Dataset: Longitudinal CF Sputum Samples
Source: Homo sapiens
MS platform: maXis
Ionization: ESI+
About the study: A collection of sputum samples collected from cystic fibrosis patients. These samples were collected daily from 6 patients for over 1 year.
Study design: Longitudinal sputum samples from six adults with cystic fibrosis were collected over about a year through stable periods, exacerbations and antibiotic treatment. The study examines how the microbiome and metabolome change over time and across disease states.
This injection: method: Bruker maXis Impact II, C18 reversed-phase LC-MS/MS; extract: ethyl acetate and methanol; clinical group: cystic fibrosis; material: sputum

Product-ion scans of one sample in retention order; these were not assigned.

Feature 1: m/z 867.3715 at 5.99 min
peak_mz I
242.223 5
453.167 100
454.167 25
455.166 8
456.167 6
503.306 5
603.533 12
604.534 11
605.547 14
606.557 8

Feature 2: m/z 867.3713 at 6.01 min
peak_mz I
437.186 8
451.227 4
453.166 100
454.168 29
455.168 5
559.726 4
603.544 8
604.537 7
605.548 15
606.549 8

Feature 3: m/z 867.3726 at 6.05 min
peak_mz I
437.192 3
453.167 100
454.169 27
455.170 11
604.541 5
605.548 6
606.546 4

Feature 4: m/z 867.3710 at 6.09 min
peak_mz I
453.167 100
454.167 15
455.165 11
603.534 6
604.534 4
605.552 17
606.543 7
618.271 4
660.320 4
795.088 5

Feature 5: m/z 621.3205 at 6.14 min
peak_mz I
136.074 48
138.083 18
157.133 18
240.173 17
245.156 17
249.159 100
283.023 20
313.109 18
562.263 33
599.244 20

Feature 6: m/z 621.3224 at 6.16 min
peak_mz I
136.073 84
157.130 49
240.184 52
249.164 100
250.163 79
337.282 89
361.275 64
390.233 54
482.258 60
562.254 61

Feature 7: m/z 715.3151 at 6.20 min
peak_mz I
170.085 12
537.612 14
561.613 11
569.823 11
627.352 12
631.648 12
708.974 18
713.156 11
713.299 54
715.317 100

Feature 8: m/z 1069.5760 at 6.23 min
peak_mz I
261.125 18
332.158 19
445.249 15
518.296 22
574.283 22
904.501 16
968.029 17
1037.572 15
1061.069 20
1069.579 100

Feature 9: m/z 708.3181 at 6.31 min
peak_mz I
184.075 73
237.145 8
266.192 18
337.104 42
528.276 12
592.888 9
615.247 8
631.389 8
648.299 19
708.315 100

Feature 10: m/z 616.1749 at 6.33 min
peak_mz I
104.111 13
337.104 17
343.146 6
498.147 5
507.729 6
520.972 5
533.266 6
557.165 29
558.173 6
616.175 100

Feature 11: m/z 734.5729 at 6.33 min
peak_mz I
86.096 10
184.073 100
208.107 5
252.097 6
255.117 5
275.170 5
337.105 5
435.753 6
503.124 5
734.578 11

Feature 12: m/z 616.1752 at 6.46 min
peak_mz I
120.080 3
197.129 3
378.436 3
523.288 3
555.154 4
557.165 50
558.163 14
560.159 4
614.183 10
616.177 100

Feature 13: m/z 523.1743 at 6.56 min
peak_mz I
86.098 10
141.071 10
184.072 100
185.081 14
335.180 8
339.288 11
389.274 9
397.173 12
427.233 10
523.171 25

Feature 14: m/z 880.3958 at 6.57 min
peak_mz I
184.075 27
572.724 8
603.536 19
604.541 20
605.544 11
774.473 9
787.968 10
808.380 9
829.945 8
880.396 100

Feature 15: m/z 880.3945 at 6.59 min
peak_mz I
184.070 17
242.152 15
358.172 14
603.535 19
605.548 22
770.453 8
820.367 21
821.354 8
868.482 9
880.394 100

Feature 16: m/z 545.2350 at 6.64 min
peak_mz I
86.099 7
119.084 5
124.998 17
169.174 4
184.072 100
185.071 11
223.158 4
425.195 9
485.214 9
545.229 9

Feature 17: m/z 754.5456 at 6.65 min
peak_mz I
187.146 8
260.195 20
361.273 14
382.269 54
383.273 13
467.361 17
495.355 12
496.349 9
613.553 7
754.544 100

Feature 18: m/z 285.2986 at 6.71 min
peak_mz I
104.107 8
125.011 6
169.181 8
184.075 14
190.963 6
193.121 8
216.995 6
228.982 8
266.284 100
267.286 27

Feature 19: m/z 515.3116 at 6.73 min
peak_mz I
104.108 34
146.981 4
313.278 8
459.247 100
460.254 6
478.327 15
479.327 4
515.307 16

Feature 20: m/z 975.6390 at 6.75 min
peak_mz I
184.073 15
264.274 6
339.287 9
478.325 6
496.339 100
497.343 37
498.330 7
630.610 13
805.573 5
955.732 5

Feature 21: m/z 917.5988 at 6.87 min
peak_mz I
339.290 45
340.289 8
438.299 45
439.298 10
462.299 17
480.307 68
481.310 10
482.260 8
482.358 100
483.364 29

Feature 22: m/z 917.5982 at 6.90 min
peak_mz I
104.105 13
339.290 20
438.300 32
480.342 100
481.308 14
481.351 29
482.254 21
482.353 70
628.373 11
655.559 12

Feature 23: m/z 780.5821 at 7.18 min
peak_mz I
146.981 18
163.129 23
184.073 100
361.270 32
362.276 13
365.133 18
389.305 42
390.305 16
526.897 16
641.585 24

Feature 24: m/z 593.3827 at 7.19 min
peak_mz I
200.141 35
268.226 75
285.160 33
365.127 38
373.282 30
382.269 100
383.277 32
450.328 65
495.351 80
544.344 100

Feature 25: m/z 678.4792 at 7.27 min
peak_mz I
125.002 5
133.087 13
175.098 7
177.113 7
184.072 100
185.072 5
247.212 14
261.219 5
291.233 15
661.440 6

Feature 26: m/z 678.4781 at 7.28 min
peak_mz I
133.086 16
165.091 5
177.111 5
184.074 100
247.203 16
291.232 12
441.315 5
535.304 6
661.441 5
678.470 9

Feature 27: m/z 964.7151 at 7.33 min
peak_mz I
341.304 21
342.309 8
464.315 19
465.316 5
482.324 100
483.327 29
484.332 5

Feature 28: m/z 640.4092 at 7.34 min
peak_mz I
145.064 10
184.071 17
265.149 12
319.264 11
341.308 12
477.227 10
478.225 13
495.244 18
579.337 10
640.411 100

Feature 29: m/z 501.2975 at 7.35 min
peak_mz I
120.966 6
341.304 18
443.251 18
461.262 100
462.269 7
477.226 7
495.242 12
496.242 4

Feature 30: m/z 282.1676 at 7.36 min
peak_mz I
136.932 44
149.026 19
172.950 25
174.987 50
176.981 25
190.964 100
210.966 33
212.999 44
228.983 42
246.986 22

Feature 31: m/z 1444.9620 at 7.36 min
peak_mz I
482.324 100
483.328 25
484.333 5
963.643 34
964.648 16
965.648 7

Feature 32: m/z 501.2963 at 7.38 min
peak_mz I
133.083 3
145.995 6
341.301 12
361.277 6
443.253 10
461.262 100
462.264 8

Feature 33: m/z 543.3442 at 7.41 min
peak_mz I
104.108 21
146.976 5
284.290 5
403.236 4
487.279 100
488.283 8
506.359 7
513.804 5
522.521 4
543.341 13

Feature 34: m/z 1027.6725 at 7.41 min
peak_mz I
104.106 26
184.074 7
520.509 33
521.506 7
524.371 29
546.353 100
547.354 58
605.553 11
740.913 9
1006.682 8

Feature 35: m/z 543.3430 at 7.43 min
peak_mz I
89.059 11
104.107 31
165.091 11
179.059 10
184.071 11
286.138 11
353.129 10
424.479 10
487.276 100
543.338 17

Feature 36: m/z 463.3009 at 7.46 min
peak_mz I
90.063 10
135.048 9
154.940 7
190.958 16
210.050 9
228.976 9
253.102 8
304.991 9
348.141 9
463.303 100

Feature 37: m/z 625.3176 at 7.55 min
peak_mz I
95.088 17
191.105 47
209.118 13
251.126 20
282.272 12
295.933 14
341.299 18
622.027 100
623.029 13
625.314 34

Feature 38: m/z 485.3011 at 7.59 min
peak_mz I
145.995 4
176.990 15
198.054 4
294.317 9
312.329 6
341.304 15
427.261 14
445.266 100
446.287 4
461.228 5

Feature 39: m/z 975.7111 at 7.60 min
peak_mz I
104.109 10
264.265 15
466.326 39
508.371 34
509.374 22
510.288 23
510.390 100
511.390 22
630.613 14
631.617 10

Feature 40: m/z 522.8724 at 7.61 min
peak_mz I
104.108 11
117.091 9
155.013 10
175.131 17
184.072 48
341.304 100
421.264 10
447.289 15
505.335 9
506.353 8

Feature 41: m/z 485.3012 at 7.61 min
peak_mz I
133.094 10
228.974 8
242.208 7
288.915 8
321.270 6
341.299 26
342.314 15
427.250 11
445.266 100
482.380 6

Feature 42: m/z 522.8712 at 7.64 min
peak_mz I
155.009 20
184.073 56
233.170 11
341.305 100
354.303 6
389.253 7
421.266 10
503.270 7
505.343 6
506.349 8

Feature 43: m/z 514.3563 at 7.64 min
peak_mz I
95.086 4
98.983 4
104.106 9
155.012 5
229.044 6
233.173 4
247.056 7
341.305 100
342.307 32
511.395 17

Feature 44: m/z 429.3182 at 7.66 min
peak_mz I
109.108 5
141.104 6
145.101 6
163.014 8
189.124 6
227.993 5
276.068 6
282.022 8
337.203 7
429.318 100

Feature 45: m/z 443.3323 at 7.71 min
peak_mz I
81.067 10
92.063 9
112.062 12
131.063 9
165.087 67
180.955 9
181.119 18
194.119 23
203.074 10
443.334 100

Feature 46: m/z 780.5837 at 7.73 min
peak_mz I
151.146 8
184.073 100
307.297 10
339.288 8
361.274 24
388.291 7
389.302 25
390.294 7
577.520 8
642.594 7

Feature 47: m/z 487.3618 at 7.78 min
peak_mz I
122.121 9
141.017 8
147.081 8
176.993 14
184.070 8
190.064 9
221.137 8
264.055 9
379.127 11
487.364 100

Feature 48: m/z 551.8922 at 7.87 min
peak_mz I
117.092 19
233.171 36
291.219 19
385.219 22
389.250 35
447.288 33
506.330 24
548.315 30
549.322 100
550.328 36

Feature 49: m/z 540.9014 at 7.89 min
peak_mz I
157.127 17
234.149 63
266.281 16
294.169 24
312.179 32
389.273 14
447.294 17
497.301 100
522.527 23
523.523 14

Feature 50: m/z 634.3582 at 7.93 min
peak_mz I
104.109 12
145.101 17
184.075 18
194.130 10
260.166 11
338.191 11
380.203 11
514.324 21
574.335 10
634.353 100

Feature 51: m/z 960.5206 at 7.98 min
peak_mz I
120.083 23
237.124 100
238.126 15
441.208 14
594.268 22
683.325 14
704.297 14
782.379 20
890.477 16
930.514 15

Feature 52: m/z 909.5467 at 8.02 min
peak_mz I
184.073 34
283.018 100
284.019 18
341.301 18
628.528 22
629.540 36
630.561 19
631.563 15
649.513 22
909.548 65

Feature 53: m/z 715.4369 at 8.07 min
peak_mz I
184.073 100
286.178 43
304.189 17
337.275 14
339.286 23
346.198 20
364.208 21
406.222 16
577.517 59
578.529 21

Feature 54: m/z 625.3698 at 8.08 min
peak_mz I
264.269 48
337.095 10
341.303 10
388.121 10
439.337 11
520.540 9
540.008 10
622.029 100
623.033 17
625.371 10

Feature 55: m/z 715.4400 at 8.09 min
peak_mz I
184.073 100
286.180 23
287.178 8
304.196 14
305.149 7
339.293 19
364.207 9
466.241 10
577.515 64
578.515 9

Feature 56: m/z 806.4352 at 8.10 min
peak_mz I
124.999 4
184.073 100
185.074 4
361.272 9
389.303 4
619.513 5
626.521 4
627.531 4
746.416 4
806.434 38

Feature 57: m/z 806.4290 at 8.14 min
peak_mz I
184.073 100
185.071 4
313.202 4
603.536 6
619.564 4
623.511 4
625.504 5
749.514 4
750.543 4
806.431 35

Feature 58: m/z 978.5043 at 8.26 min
peak_mz I
264.266 9
363.109 9
366.140 9
393.197 9
425.265 10
481.320 11
630.617 13
711.545 15
712.543 11
978.502 100

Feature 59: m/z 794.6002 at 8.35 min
peak_mz I
184.074 100
185.079 13
186.080 6
339.289 5
366.138 10
605.550 52
606.555 50
607.552 18
653.544 4
655.580 4

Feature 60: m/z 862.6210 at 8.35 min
peak_mz I
184.073 47
204.086 56
341.299 18
366.141 23
502.508 17
520.512 53
603.530 100
604.533 75
605.540 21
606.554 19
